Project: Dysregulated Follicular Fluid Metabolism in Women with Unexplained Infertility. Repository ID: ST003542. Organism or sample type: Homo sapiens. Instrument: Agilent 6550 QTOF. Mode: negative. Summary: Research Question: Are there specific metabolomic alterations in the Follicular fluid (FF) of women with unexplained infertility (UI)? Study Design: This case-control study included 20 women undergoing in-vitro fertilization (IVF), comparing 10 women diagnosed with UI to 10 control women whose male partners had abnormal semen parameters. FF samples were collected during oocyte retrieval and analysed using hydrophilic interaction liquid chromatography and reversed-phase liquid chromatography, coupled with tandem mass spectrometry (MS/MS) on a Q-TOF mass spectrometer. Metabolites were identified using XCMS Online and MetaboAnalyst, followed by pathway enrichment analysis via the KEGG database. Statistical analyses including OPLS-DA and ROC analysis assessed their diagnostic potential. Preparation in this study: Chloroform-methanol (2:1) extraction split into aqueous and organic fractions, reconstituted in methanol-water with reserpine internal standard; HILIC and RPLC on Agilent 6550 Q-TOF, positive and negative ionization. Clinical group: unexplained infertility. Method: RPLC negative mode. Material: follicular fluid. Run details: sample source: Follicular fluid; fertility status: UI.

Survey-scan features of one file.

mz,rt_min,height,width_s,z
157.8608,21.98,5.9e2,19,-
168.9456,21.98,3.9e2,10,-
205.8323,21.98,3.2e2,13,-
174.9182,22.00,1.0e3,35,-
220.8422,22.00,4.4e2,5,-
172.9541,22.00,3.9e2,13,-
218.9300,22.00,3.9e2,8,-
208.9313,22.01,6.4e2,55,-
154.9585,22.01,6.3e2,21,-
234.9274,22.01,6.0e2,26,-
184.8733,22.01,5.3e2,20,-
152.8811,22.01,3.5e2,7,-
117.9258,22.03,4.1e2,21,-
165.8323,22.03,3.6e2,12,-
134.8898,22.06,2.1e3,88,-
254.9357,22.06,3.1e2,11,-
190.8880,22.08,3.4e2,9,-
136.8884,22.10,8.6e2,168,-
175.8360,22.10,7.2e2,17,-
110.9050,22.10,5.8e2,33,-
129.8909,22.10,5.7e2,16,-
232.9262,22.10,5.3e2,9,-
207.8301,22.11,4.5e2,12,-
220.8442,22.11,3.5e2,10,-
208.9013,22.13,6.4e2,9,-
262.7798,22.13,5.1e2,50,-
168.9471,22.15,3.9e2,8,-
346.8867,22.16,6.2e2,34,-
159.8401,22.16,4.7e2,11,-
268.9097,22.16,3.3e2,23,-
141.8874,22.20,1.0e3,61,-
220.8408,22.20,4.1e2,12,-
164.9242,22.20,3.8e2,20,-
126.9016,22.20,3.6e2,13,-
260.7833,22.21,5.4e2,25,-
259.8096,22.27,7.7e2,27,-
160.9137,22.27,5.5e2,49,-
131.8866,22.27,4.8e2,29,-
158.9164,22.27,4.8e2,9,-
140.9151,22.27,4.5e2,26,-
